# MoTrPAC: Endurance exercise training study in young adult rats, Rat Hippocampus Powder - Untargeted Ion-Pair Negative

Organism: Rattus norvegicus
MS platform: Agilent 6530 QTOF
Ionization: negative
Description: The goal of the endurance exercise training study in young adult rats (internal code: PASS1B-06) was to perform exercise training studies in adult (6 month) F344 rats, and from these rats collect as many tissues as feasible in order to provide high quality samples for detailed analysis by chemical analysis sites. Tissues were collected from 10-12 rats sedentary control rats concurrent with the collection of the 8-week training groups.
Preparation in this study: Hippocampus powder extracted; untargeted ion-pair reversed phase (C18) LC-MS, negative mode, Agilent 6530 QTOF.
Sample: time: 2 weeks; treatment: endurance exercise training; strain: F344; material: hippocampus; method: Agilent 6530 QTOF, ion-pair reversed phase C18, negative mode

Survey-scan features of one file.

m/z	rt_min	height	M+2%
479.014	1.07	1.4e4	-
772.964	1.07	6.8e3	-
952.955	1.07	5.7e3	-
381.031	1.07	5.5e3	-
481.013	1.09	5.8e3	-
978.950	1.10	7.4e3	-
614.968	1.12	1.4e5	32
712.951	1.12	1.4e5	-
141.026	1.12	1.2e5	-
696.974	1.12	1.2e5	-
794.957	1.12	1.2e5	41
810.934	1.12	1.1e5	51
598.991	1.12	1.1e5	27
630.941	1.12	9.8e4	38
892.940	1.12	8.8e4	-
778.982	1.12	8.6e4	36
516.983	1.12	8.1e4	25
876.965	1.12	7.6e4	42
419.000	1.12	7.4e4	17
908.915	1.12	7.4e4	53
990.923	1.12	7.3e4	54
680.999	1.12	7.1e4	25
532.958	1.12	6.8e4	32
974.948	1.12	6.6e4	-
714.948	1.12	5.7e4	-
1072.931	1.12	5.4e4	56
501.010	1.12	5.2e4	-
826.907	1.12	5.2e4	58
1006.898	1.12	4.7e4	67
1088.906	1.12	4.7e4	69
321.017	1.12	4.6e4	-
157.001	1.12	4.5e4	7
958.973	1.12	4.5e4	41
698.975	1.12	4.1e4	-
860.992	1.12	4.0e4	38
403.025	1.12	3.7e4	-
1056.955	1.12	3.7e4	53
730.923	1.12	3.6e4	-
1154.938	1.12	3.3e4	60
924.892	1.12	3.0e4	-
646.916	1.12	2.9e4	47
450.950	1.12	2.7e4	37
1172.913	1.12	2.6e4	31
1104.882	1.12	2.5e4	-
548.933	1.12	2.4e4	36
239.009	1.12	2.3e4	-
1188.890	1.12	2.3e4	35
1040.980	1.12	2.3e4	43
744.901	1.12	2.1e4	48
1106.886	1.12	2.1e4	30
926.892	1.12	2.0e4	30
1138.961	1.12	2.0e4	-
305.043	1.12	1.9e4	-
1022.873	1.12	1.8e4	-
1171.917	1.12	1.7e4	-
223.034	1.12	1.7e4	-
436.974	1.12	1.6e4	11
729.929	1.12	1.5e4	-
485.035	1.12	1.5e4	-
59.018	1.12	1.5e4	-
1187.895	1.12	1.3e4	-
842.882	1.12	1.2e4	65
895.942	1.12	1.2e4	20
912.914	1.12	1.1e4	-
1140.961	1.12	1.1e4	-
1122.917	1.12	1.0e4	-
1010.895	1.12	9.1e3	-
798.956	1.12	9.0e3	-
435.978	1.12	8.8e3	-
1130.913	1.12	8.7e3	-
585.017	1.12	8.3e3	-
338.992	1.12	7.8e3	-
1024.930	1.12	7.7e3	-
1122.857	1.12	7.7e3	-
830.906	1.12	7.6e3	-
1163.928	1.12	7.2e3	-
944.998	1.12	7.1e3	26
764.013	1.12	6.9e3	-
1032.928	1.12	6.8e3	-
584.021	1.12	6.6e3	-
618.966	1.12	6.4e3	-
634.940	1.12	6.3e3	-
1162.925	1.12	6.1e3	-
1065.944	1.12	6.0e3	36
880.964	1.12	6.0e3	-
1031.930	1.12	5.9e3	-
1195.936	1.12	5.8e3	-
1080.917	1.12	5.7e3	-
940.866	1.12	5.5e3	-
1129.915	1.12	5.3e3	-
254.984	1.14	6.8e3	-
1122.983	1.15	1.1e4	-
1025.002	1.15	9.8e3	-
747.029	1.17	1.8e4	-
145.062	1.22	6.6e4	-
325.126	1.22	7.0e3	-
402.165	1.23	2.2e4	-
214.049	1.23	1.6e4	-
659.268	1.23	6.8e3	-
471.152	1.23	6.5e3	-
381.110	1.25	6.0e4	7
631.139	1.25	4.9e4	-
756.153	1.25	4.2e4	-
881.167	1.25	3.5e4	-
624.065	1.25	2.7e4	-
964.136	1.25	1.6e4	-
589.092	1.25	1.5e4	-
971.209	1.25	1.2e4	-
846.195	1.25	1.1e4	-
721.179	1.25	8.3e3	-
633.138	1.25	7.9e3	-
1140.268	1.25	5.7e3	-
499.052	1.27	5.3e4	20
749.081	1.27	3.3e4	-
506.125	1.27	2.0e4	-
1005.165	1.27	1.6e4	-
875.098	1.27	8.6e3	-
374.037	1.27	6.1e3	-
249.022	1.28	1.0e5	9
505.107	1.28	4.7e4	-
630.121	1.28	4.6e4	-
637.191	1.28	2.7e4	-
892.260	1.28	2.6e4	-
887.220	1.28	2.3e4	-
762.207	1.28	2.2e4	-
761.191	1.28	1.8e4	-
720.163	1.28	8.8e3	-
79.958	1.28	8.8e3	-
339.064	1.28	6.6e3	-
595.148	1.28	6.5e3	-
124.008	1.30	9.8e4	5
636.176	1.30	4.5e4	-
511.161	1.30	4.0e4	12
898.315	1.30	2.0e4	24
1160.454	1.30	1.7e4	38
767.246	1.30	1.5e4	-
380.092	1.30	1.4e4	-
768.262	1.30	1.3e4	-
643.248	1.30	1.2e4	-
1023.328	1.30	7.8e3	-
1029.385	1.30	7.5e3	-
648.286	1.32	3.9e4	13
517.216	1.32	2.8e4	-
773.300	1.32	2.5e4	-
904.369	1.32	2.2e4	29
1166.508	1.32	1.5e4	22
387.164	1.32	1.3e4	-
1035.438	1.32	1.1e4	-
642.231	1.32	1.1e4	-
779.355	1.33	1.7e5	11
1172.563	1.33	6.6e4	22
1178.618	1.33	3.4e4	16
654.340	1.33	3.1e4	6
386.146	1.33	2.8e4	-
392.201	1.33	2.7e4	-
785.409	1.33	2.5e4	10
130.063	1.33	2.4e4	-
523.270	1.33	1.8e4	-
910.424	1.33	1.6e4	24
255.077	1.33	1.5e4	-
261.132	1.33	1.4e4	-
916.478	1.33	1.1e4	-
1041.494	1.33	6.4e3	-
1047.548	1.33	6.4e3	-
88.041	1.35	1.4e4	-
851.400	1.35	1.0e4	-
595.317	1.35	8.2e3	-
857.456	1.35	6.9e3	-
466.124	1.37	1.2e4	-
472.179	1.37	9.1e3	-
585.217	1.40	1.1e4	-
313.128	1.40	6.9e3	-
323.078	1.42	1.5e4	-
736.186	1.42	1.3e4	-
595.167	1.42	9.2e3	-
778.232	1.42	8.4e3	-
919.251	1.42	5.9e3	-
637.213	1.42	5.7e3	-
605.116	1.43	2.6e4	6
281.031	1.43	2.4e4	-
464.097	1.43	2.3e4	-
140.012	1.43	1.5e4	-
788.182	1.43	1.0e4	-
877.205	1.43	9.4e3	-
647.163	1.43	7.8e3	-
1060.269	1.43	5.7e3	-
746.135	1.45	5.4e3	15
1070.219	1.47	5.6e3	15
929.200	1.48	8.8e3	9
768.117	1.50	5.4e3	-
909.135	1.52	6.1e3	-
887.154	1.53	1.1e4	-
1028.172	1.53	8.9e3	-
1169.191	1.53	5.9e3	18
845.107	1.57	1.1e4	8
986.125	1.57	5.9e3	-
1149.127	1.57	5.3e3	-
1050.154	1.57	5.3e3	-
704.088	1.58	7.1e3	-
444.032	1.62	7.6e3	-
